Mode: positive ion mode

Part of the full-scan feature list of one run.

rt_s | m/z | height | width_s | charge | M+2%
969 | 715.687 | 1.7e1 | 4 | - | -
970 | 666.668 | 3.8e1 | 5 | 1 | -
970 | 678.693 | 3.7e1 | 4 | - | -
970 | 642.594 | 3.1e1 | 8 | - | -
970 | 509.478 | 2.4e1 | 5 | - | -
970 | 456.455 | 1.1e1 | 3 | - | -
970 | 697.653 | 1.1e1 | 5 | - | -
970 | 539.531 | 3.2e1 | 6 | - | -
970 | 599.532 | 2.9e1 | 8 | - | -
970 | 704.704 | 2.5e1 | 2 | - | -
970 | 441.314 | 1.3e1 | 5 | - | -
971 | 546.493 | 2.6e1 | 5 | - | -
971 | 391.294 | 1.7e1 | 6 | - | -
971 | 715.203 | 1.5e1 | 6 | - | -
971 | 380.331 | 1.3e1 | 8 | - | -
971 | 534.494 | 4.1e1 | 3 | - | -
971 | 526.525 | 3.9e1 | 7 | - | -
971 | 537.513 | 3.5e1 | 9 | - | -
971 | 551.544 | 3.5e1 | 4 | - | -
971 | 141.986 | 2.8e1 | 9 | - | -
971 | 523.492 | 2.2e1 | 3 | - | -
971 | 699.661 | 1.4e1 | 6 | - | -
971 | 478.437 | 1.4e1 | 7 | - | -
971 | 725.619 | 1.3e1 | 5 | - | -
971 | 170.097 | 1.2e1 | 5 | - | -
971 | 498.402 | 1.1e1 | 5 | - | -
971 | 516.467 | 1.1e1 | 3 | - | -
972 | 337.331 | 3.7e1 | 4 | - | -
972 | 583.597 | 3.0e1 | 4 | - | -
972 | 686.652 | 2.8e1 | 4 | - | -
972 | 631.600 | 2.8e1 | 6 | - | -
972 | 223.991 | 2.4e1 | 4 | - | -
972 | 597.620 | 2.3e1 | 3 | - | -
972 | 284.291 | 2.2e1 | 11 | - | -
972 | 102.131 | 1.9e1 | 14 | - | -
972 | 142.993 | 1.5e1 | 8 | - | -
972 | 928.245 | 1.2e1 | 6 | - | -
972 | 595.603 | 5.3e1 | 10 | - | -
972 | 140.995 | 4.1e1 | 15 | - | -
972 | 103.956 | 2.3e1 | 17 | - | -
972 | 715.187 | 1.8e1 | 6 | - | -
972 | 527.541 | 1.8e1 | 7 | - | -
972 | 545.472 | 1.7e1 | 11 | - | -
972 | 512.395 | 1.1e1 | 4 | - | -
973 | 548.508 | 5.1e1 | 6 | - | -
973 | 184.985 | 4.5e1 | 10 | - | -
973 | 619.597 | 4.4e1 | 24 | - | -
973 | 526.427 | 9.7e0 | 6 | - | -
973 | 510.500 | 4.1e1 | 8 | - | -
973 | 601.547 | 3.3e1 | 8 | - | -
973 | 656.615 | 3.1e1 | 5 | - | -
973 | 520.477 | 3.0e1 | 5 | - | -
973 | 559.505 | 2.7e1 | 5 | - | -
973 | 547.494 | 2.5e1 | 8 | - | -
973 | 339.345 | 2.3e1 | 10 | - | -
973 | 544.491 | 1.7e1 | 5 | - | -
973 | 734.736 | 1.5e1 | 6 | - | -
973 | 327.244 | 1.2e1 | 7 | - | -
974 | 357.269 | 3.3e1 | 5 | - | -
974 | 553.557 | 3.0e1 | 3 | - | -
974 | 675.671 | 2.4e1 | 4 | - | -
974 | 494.472 | 2.3e1 | 7 | - | -
974 | 671.637 | 2.1e1 | 6 | - | -
974 | 720.737 | 1.3e1 | 4 | - | -
974 | 453.785 | 1.2e1 | 4 | - | -
974 | 579.567 | 4.8e1 | 8 | - | -
974 | 633.598 | 4.3e1 | 6 | - | -
974 | 146.981 | 4.2e1 | 5 | - | -
974 | 644.613 | 4.0e1 | 6 | - | -
974 | 615.570 | 3.2e1 | 6 | - | -
974 | 217.105 | 2.4e1 | 10 | - | -
974 | 421.342 | 1.3e1 | 4 | - | -
975 | 616.583 | 4.5e1 | 3 | - | -
975 | 704.709 | 2.4e1 | 4 | - | -
975 | 662.656 | 5.3e1 | 16 | - | -
975 | 660.647 | 5.1e1 | 15 | - | -
975 | 512.508 | 3.6e1 | 5 | - | -
975 | 182.962 | 2.6e1 | 4 | - | -
975 | 103.960 | 2.6e1 | 4 | - | -
975 | 186.986 | 2.1e1 | 5 | - | -
975 | 518.462 | 1.9e1 | 4 | - | -
975 | 713.640 | 1.4e1 | 4 | - | -
976 | 546.501 | 3.1e1 | 12 | - | -
976 | 643.603 | 2.5e1 | 3 | - | -
976 | 679.676 | 2.5e1 | 4 | - | -
976 | 705.572 | 2.4e1 | 5 | - | -
976 | 561.521 | 2.2e1 | 3 | - | -
976 | 710.641 | 1.8e1 | 6 | - | -
976 | 663.467 | 2.2e1 | 9 | - | -
976 | 684.635 | 2.2e1 | 4 | - | -
976 | 528.410 | 2.0e1 | 6 | - | -
976 | 113.018 | 1.8e1 | 7 | - | -
976 | 434.334 | 1.4e1 | 5 | - | -
976 | 101.014 | 1.0e1 | 3 | - | -
977 | 630.593 | 4.8e1 | 14 | - | -
977 | 642.579 | 3.2e1 | 7 | - | -
977 | 659.616 | 2.9e1 | 6 | - | -
977 | 355.290 | 2.0e1 | 4 | - | -
977 | 544.478 | 1.5e1 | 5 | - | -
977 | 102.094 | 1.4e1 | 5 | - | -
977 | 602.563 | 5.2e1 | 5 | - | -
977 | 662.669 | 4.9e1 | 7 | - | -
977 | 664.674 | 4.8e1 | 18 | - | -
977 | 607.589 | 4.5e1 | 3 | - | -
977 | 603.562 | 3.7e1 | 10 | - | -
977 | 652.663 | 3.3e1 | 6 | - | -
977 | 182.966 | 2.5e1 | 4 | - | -
977 | 124.088 | 9.4e0 | 6 | - | -
977 | 110.019 | 7.1e0 | 5 | - | -
978 | 143.964 | 4.1e1 | 3 | - | -
978 | 716.688 | 2.7e1 | 3 | - | -
978 | 584.600 | 2.6e1 | 5 | - | -
978 | 673.643 | 2.4e1 | 4 | - | -
978 | 507.459 | 1.6e1 | 5 | - | -
978 | 482.390 | 1.3e1 | 4 | - | -
978 | 101.507 | 9.1e0 | 4 | - | -
978 | 692.696 | 3.4e1 | 6 | - | -
978 | 537.519 | 2.9e1 | 5 | - | -
978 | 670.629 | 2.4e1 | 3 | - | -
979 | 589.554 | 3.7e1 | 4 | - | -
979 | 572.512 | 2.9e1 | 9 | - | -
979 | 525.524 | 2.5e1 | 4 | - | -
979 | 506.458 | 2.0e1 | 5 | - | -
979 | 468.376 | 1.4e1 | 3 | - | -
979 | 493.448 | 1.2e1 | 4 | - | -
979 | 102.128 | 2.4e1 | 12 | - | -
979 | 487.358 | 1.8e1 | 3 | - | -
979 | 542.568 | 1.5e1 | 4 | - | -
980 | 182.189 | 3.7e1 | 8 | - | -
980 | 649.648 | 3.1e1 | 12 | - | -
980 | 569.592 | 3.0e1 | 3 | - | -
980 | 631.599 | 2.9e1 | 7 | - | -
980 | 136.022 | 2.2e1 | 8 | - | -
980 | 518.454 | 2.0e1 | 3 | - | -
980 | 511.509 | 1.9e1 | 7 | - | -
980 | 407.332 | 1.9e1 | 4 | - | -
980 | 341.269 | 1.8e1 | 8 | - | -
980 | 674.654 | 5.3e1 | 30 | - | -
980 | 313.242 | 2.8e1 | 6 | - | -
980 | 443.340 | 2.8e1 | 2 | - | -
980 | 521.482 | 2.3e1 | 9 | - | -
980 | 627.556 | 2.2e1 | 5 | - | -
980 | 170.097 | 1.2e1 | 3 | - | -
980 | 928.266 | 1.1e1 | 7 | - | -
981 | 644.610 | 5.2e1 | 6 | - | -
981 | 605.574 | 4.6e1 | 14 | - | -
981 | 577.552 | 4.1e1 | 14 | - | -
981 | 534.496 | 3.7e1 | 10 | - | -
981 | 498.505 | 2.8e1 | 5 | - | -
981 | 484.379 | 1.8e1 | 6 | - | -
981 | 243.888 | 3.7e1 | 5 | - | -
981 | 445.323 | 2.9e1 | 6 | - | -
981 | 555.564 | 2.8e1 | 6 | - | -
981 | 724.679 | 1.3e1 | 5 | - | -
981 | 112.516 | 1.3e1 | 6 | - | -
982 | 605.586 | 4.1e1 | 10 | - | -
982 | 628.582 | 3.9e1 | 11 | - | -
982 | 511.500 | 2.6e1 | 11 | - | -
982 | 371.273 | 1.5e1 | 4 | - | -
982 | 505.447 | 1.4e1 | 6 | - | -
982 | 717.727 | 1.0e1 | 5 | - | -
982 | 524.517 | 5.0e1 | 12 | - | -
982 | 678.686 | 3.6e1 | 6 | - | -
982 | 656.612 | 3.4e1 | 7 | - | -
982 | 652.676 | 3.3e1 | 5 | - | -
982 | 547.489 | 2.9e1 | 7 | - | -
982 | 556.457 | 1.9e1 | 3 | - | -
983 | 603.567 | 3.8e1 | 6 | - | -
983 | 647.629 | 3.8e1 | 5 | - | -
983 | 401.288 | 3.4e1 | 11 | - | -
983 | 651.654 | 2.8e1 | 4 | - | -
983 | 665.683 | 2.4e1 | 3 | - | -
983 | 485.373 | 2.3e1 | 5 | - | -
983 | 715.208 | 1.8e1 | 7 | - | -
983 | 410.355 | 1.4e1 | 5 | - | -
983 | 538.535 | 5.3e1 | 6 | - | -
983 | 593.580 | 5.2e1 | 11 | - | -
983 | 540.547 | 4.9e1 | 18 | - | -
983 | 534.505 | 3.6e1 | 6 | - | -
983 | 615.550 | 3.0e1 | 10 | - | -
983 | 415.304 | 2.0e1 | 7 | - | -
983 | 881.602 | 1.8e1 | 4 | - | -
984 | 538.542 | 5.1e1 | 4 | - | -
984 | 658.636 | 4.2e1 | 4 | - | -
984 | 589.538 | 3.9e1 | 4 | - | -
984 | 384.348 | 1.5e1 | 3 | - | -
984 | 513.414 | 1.1e1 | 4 | - | -
984 | 142.992 | 1.0e1 | 6 | - | -
984 | 146.983 | 4.8e1 | 8 | - | -
984 | 621.602 | 4.5e1 | 4 | - | -
984 | 600.547 | 3.7e1 | 13 | - | -
984 | 633.597 | 3.7e1 | 4 | - | -
984 | 549.509 | 3.1e1 | 7 | - | -
984 | 184.988 | 3.1e1 | 12 | - | -
984 | 686.668 | 2.5e1 | 6 | - | -
984 | 722.708 | 2.4e1 | 4 | - | -
984 | 509.483 | 2.4e1 | 13 | - | -
984 | 685.624 | 2.3e1 | 3 | - | -
984 | 186.987 | 1.8e1 | 9 | - | -
984 | 837.590 | 1.8e1 | 5 | - | -
985 | 591.562 | 5.1e1 | 17 | - | -
985 | 583.595 | 3.6e1 | 3 | - | -
985 | 357.257 | 3.4e1 | 5 | - | -
985 | 313.238 | 3.2e1 | 5 | - | -
985 | 141.971 | 2.9e1 | 6 | - | -
985 | 429.318 | 2.7e1 | 7 | - | -
985 | 506.463 | 1.7e1 | 8 | - | -
985 | 557.589 | 1.5e1 | 6 | - | -
985 | 100.012 | 1.1e1 | 5 | - | -
985 | 537.521 | 3.3e1 | 14 | - | -
985 | 625.636 | 2.7e1 | 5 | - | -
985 | 508.489 | 2.6e1 | 6 | - | -
985 | 558.494 | 1.8e1 | 5 | - | -
986 | 588.538 | 4.5e1 | 3 | - | -
986 | 680.684 | 2.5e1 | 5 | - | -
986 | 679.689 | 2.3e1 | 5 | - | -
986 | 528.423 | 2.1e1 | 6 | - | -
986 | 501.401 | 1.6e1 | 4 | - | -
986 | 284.916 | 1.2e1 | 5 | - | -
986 | 513.523 | 1.0e1 | 4 | - | -
986 | 581.584 | 4.4e1 | 8 | - | -
986 | 567.564 | 4.3e1 | 4 | - | -
986 | 623.623 | 3.5e1 | 10 | - | -
986 | 520.483 | 3.4e1 | 13 | - | -
986 | 684.647 | 2.8e1 | 6 | - | -
986 | 629.568 | 2.4e1 | 6 | - | -
986 | 136.025 | 2.1e1 | 7 | - | -
986 | 545.486 | 2.1e1 | 4 | - | -
986 | 717.641 | 1.8e1 | 3 | - | -
986 | 111.521 | 1.8e1 | 13 | - | -
986 | 273.170 | 1.7e1 | 5 | - | -
986 | 612.653 | 1.4e1 | 3 | - | -
987 | 602.563 | 5.2e1 | 8 | - | -
987 | 684.634 | 2.9e1 | 10 | - | -
987 | 243.887 | 2.9e1 | 2 | - | -
987 | 355.291 | 1.6e1 | 4 | - | -
987 | 379.325 | 9.1e0 | 5 | - | -
987 | 664.670 | 5.0e1 | 13 | - | -
987 | 642.596 | 3.6e1 | 7 | - | -
987 | 510.496 | 3.4e1 | 8 | - | -
987 | 610.196 | 2.7e1 | 3 | - | -
987 | 710.660 | 2.3e1 | 5 | - | -
988 | 660.641 | 4.8e1 | 15 | - | -
988 | 385.299 | 3.4e1 | 9 | - | -
988 | 339.355 | 2.4e1 | 5 | - | -
988 | 217.105 | 2.4e1 | 13 | - | -
988 | 788.603 | 1.9e1 | 3 | - | -
988 | 675.556 | 1.7e1 | 2 | - | -
988 | 380.344 | 1.2e1 | 5 | - | -
988 | 149.023 | 9.4e0 | 8 | - | -
988 | 664.657 | 4.9e1 | 6 | - | -
988 | 658.619 | 3.8e1 | 7 | - | -
988 | 611.621 | 3.0e1 | 3 | - | -
988 | 651.642 | 2.8e1 | 5 | - | -
988 | 496.477 | 2.8e1 | 3 | - | -
988 | 756.575 | 1.3e1 | 3 | - | -
989 | 588.557 | 4.5e1 | 3 | - | -
989 | 526.540 | 4.1e1 | 9 | - | -
989 | 635.633 | 3.7e1 | 5 | - | -
989 | 560.516 | 3.6e1 | 10 | - | -
989 | 656.610 | 2.4e1 | 3 | - | -
989 | 443.330 | 2.4e1 | 3 | - | -
989 | 527.534 | 2.0e1 | 6 | - | -
989 | 611.181 | 4.3e1 | 4 | - | -
989 | 708.516 | 2.1e1 | 9 | - | -
989 | 495.464 | 1.9e1 | 3 | - | -
989 | 111.517 | 1.5e1 | 6 | - | -
989 | 464.423 | 1.4e1 | 4 | - | -
990 | 676.664 | 4.9e1 | 9 | - | -
990 | 672.632 | 3.1e1 | 7 | - | -
990 | 102.091 | 1.8e1 | 9 | - | -
990 | 516.448 | 1.5e1 | 5 | - | -
990 | 541.451 | 1.4e1 | 6 | - | -
990 | 764.525 | 1.3e1 | 7 | - | -
990 | 500.532 | 1.2e1 | 4 | - | -
990 | 171.151 | 1.0e1 | 12 | - | -
990 | 700.574 | 3.3e1 | 3 | - | -
990 | 633.601 | 2.9e1 | 4 | - | -
990 | 670.635 | 2.6e1 | 5 | - | -
990 | 626.201 | 2.5e1 | 4 | - | -
990 | 508.489 | 2.3e1 | 4 | - | -
990 | 541.553 | 2.2e1 | 3 | - | -
990 | 470.462 | 2.1e1 | 4 | - | -
990 | 105.955 | 1.8e1 | 5 | - | -
990 | 415.309 | 1.6e1 | 4 | - | -
991 | 406.337 | 4.9e1 | 6 | - | -
991 | 565.550 | 3.8e1 | 19 | - | -
991 | 673.640 | 2.2e1 | 8 | - | -
991 | 491.428 | 1.7e1 | 6 | - | -
991 | 493.440 | 1.4e1 | 5 | - | -
991 | 638.655 | 3.9e1 | 3 | - | -
991 | 553.547 | 3.9e1 | 7 | - | -
991 | 631.585 | 3.2e1 | 6 | - | -
991 | 546.491 | 2.9e1 | 7 | - | -
991 | 482.467 | 2.9e1 | 5 | - | -
991 | 744.753 | 1.5e1 | 5 | - | -
991 | 393.306 | 1.4e1 | 7 | - | -
991 | 441.354 | 1.4e1 | 4 | - | -
992 | 581.576 | 5.1e1 | 5 | - | -
992 | 625.203 | 4.3e1 | 10 | - | -
992 | 589.546 | 3.9e1 | 7 | - | -
992 | 569.581 | 3.0e1 | 3 | - | -
992 | 686.647 | 2.7e1 | 3 | - | -
992 | 357.263 | 4.3e1 | 6 | - | -
992 | 615.557 | 3.1e1 | 4 | - | -
992 | 639.220 | 3.0e1 | 6 | - | -
992 | 693.467 | 2.2e1 | 4 | 1 | -
992 | 491.439 | 1.2e1 | 7 | - | -
992 | 575.417 | 1.1e1 | 3 | - | -
993 | 577.539 | 4.1e1 | 9 | - | -
993 | 688.678 | 3.4e1 | 6 | - | -
993 | 399.312 | 3.3e1 | 8 | - | -
993 | 497.487 | 1.9e1 | 7 | - | -
993 | 700.693 | 1.9e1 | 5 | - | -
993 | 112.106 | 9.1e0 | 4 | - | -
993 | 638.224 | 4.3e1 | 4 | - | -
993 | 510.497 | 3.5e1 | 4 | - | -
993 | 495.467 | 1.8e1 | 5 | - | -
993 | 640.213 | 1.8e1 | 3 | - | -
993 | 679.669 | 1.8e1 | 5 | - | -
993 | 719.701 | 1.7e1 | 5 | - | -
993 | 513.514 | 1.1e1 | 5 | - | -
994 | 588.549 | 4.3e1 | 5 | - | -
994 | 600.541 | 4.2e1 | 7 | - | -
994 | 609.617 | 4.1e1 | 4 | - | -
994 | 603.556 | 3.8e1 | 16 | - | -
994 | 445.325 | 3.3e1 | 4 | - | -
994 | 587.519 | 3.0e1 | 12 | - | -
994 | 413.269 | 2.9e1 | 5 | - | -
994 | 523.491 | 2.8e1 | 2 | - | -
994 | 619.446 | 2.1e1 | 4 | - | -
994 | 710.644 | 1.5e1 | 4 | - | -
994 | 524.515 | 4.5e1 | 7 | - | -
994 | 146.982 | 4.3e1 | 12 | - | -
994 | 676.673 | 4.0e1 | 10 | - | -
994 | 642.584 | 2.9e1 | 6 | - | -
994 | 496.486 | 2.5e1 | 5 | - | -
994 | 141.963 | 1.5e1 | 5 | - | -
995 | 595.610 | 4.2e1 | 5 | - | -
995 | 443.336 | 3.4e1 | 17 | - | -
995 | 626.191 | 2.9e1 | 4 | - | -
995 | 549.517 | 3.4e1 | 2 | - | -
995 | 670.619 | 3.3e1 | 11 | - | -
995 | 526.531 | 3.2e1 | 5 | - | -
995 | 102.129 | 2.8e1 | 18 | - | -
995 | 136.022 | 1.9e1 | 6 | - | -
995 | 545.477 | 1.7e1 | 6 | - | -
995 | 170.102 | 1.6e1 | 3 | - | -
995 | 477.403 | 1.6e1 | 5 | - | -
995 | 407.349 | 1.4e1 | 4 | - | -
995 | 631.127 | 1.1e1 | 5 | - | -
996 | 628.589 | 3.7e1 | 4 | - | -
996 | 678.676 | 3.4e1 | 3 | - | -
996 | 547.499 | 2.6e1 | 8 | - | -
996 | 519.465 | 2.0e1 | 4 | - | -
996 | 486.510 | 1.2e1 | 5 | - | -
996 | 358.255 | 1.1e1 | 4 | - | -
996 | 250.181 | 1.1e1 | 4 | - | -
996 | 662.654 | 4.9e1 | 15 | - | -
996 | 617.578 | 3.1e1 | 7 | - | -
996 | 553.552 | 3.1e1 | 3 | - | -
996 | 706.721 | 2.7e1 | 3 | - | -
996 | 677.636 | 2.4e1 | 4 | - | -
996 | 625.645 | 2.3e1 | 6 | - | -
996 | 143.961 | 1.9e1 | 5 | - | -
996 | 728.691 | 1.9e1 | 4 | - | -
996 | 640.219 | 1.6e1 | 3 | - | -
997 | 623.627 | 3.6e1 | 9 | - | -
997 | 341.268 | 2.6e1 | 4 | - | -
997 | 535.506 | 2.4e1 | 5 | - | -
997 | 639.555 | 2.0e1 | 5 | - | -
997 | 112.090 | 9.5e0 | 6 | - | -
997 | 565.538 | 4.2e1 | 6 | - | -
997 | 633.612 | 3.7e1 | 10 | - | -
997 | 508.480 | 2.8e1 | 8 | - | -
997 | 638.211 | 2.6e1 | 3 | - | -
997 | 511.497 | 2.0e1 | 6 | - | -
997 | 519.454 | 1.9e1 | 6 | - | -
997 | 507.458 | 1.6e1 | 5 | - | -
997 | 453.793 | 1.0e1 | 5 | - | -
997 | 561.386 | 8.4e0 | 4 | - | -
998 | 536.514 | 4.7e1 | 16 | - | -
998 | 518.461 | 1.8e1 | 8 | - | -
998 | 541.551 | 1.4e1 | 4 | - | -
998 | 481.435 | 1.3e1 | 4 | - | -
998 | 567.566 | 4.3e1 | 17 | - | -
998 | 663.472 | 2.4e1 | 4 | - | -
998 | 687.666 | 1.8e1 | 4 | - | -
998 | 481.451 | 1.3e1 | 5 | - | -
998 | 124.087 | 1.1e1 | 3 | - | -
999 | 182.190 | 5.2e1 | 18 | - | -
999 | 406.328 | 4.6e1 | 5 | - | -
999 | 672.647 | 3.9e1 | 7 | - | -
1000 | 648.633 | 4.1e1 | 5 | - | -
1000 | 665.659 | 2.6e1 | 9 | - | -
1000 | 424.353 | 1.5e1 | 5 | - | -
1000 | 750.755 | 8.9e0 | 5 | - | -
1000 | 591.565 | 4.5e1 | 4 | - | -
1000 | 560.511 | 3.8e1 | 11 | - | -
1000 | 642.595 | 2.7e1 | 3 | - | -
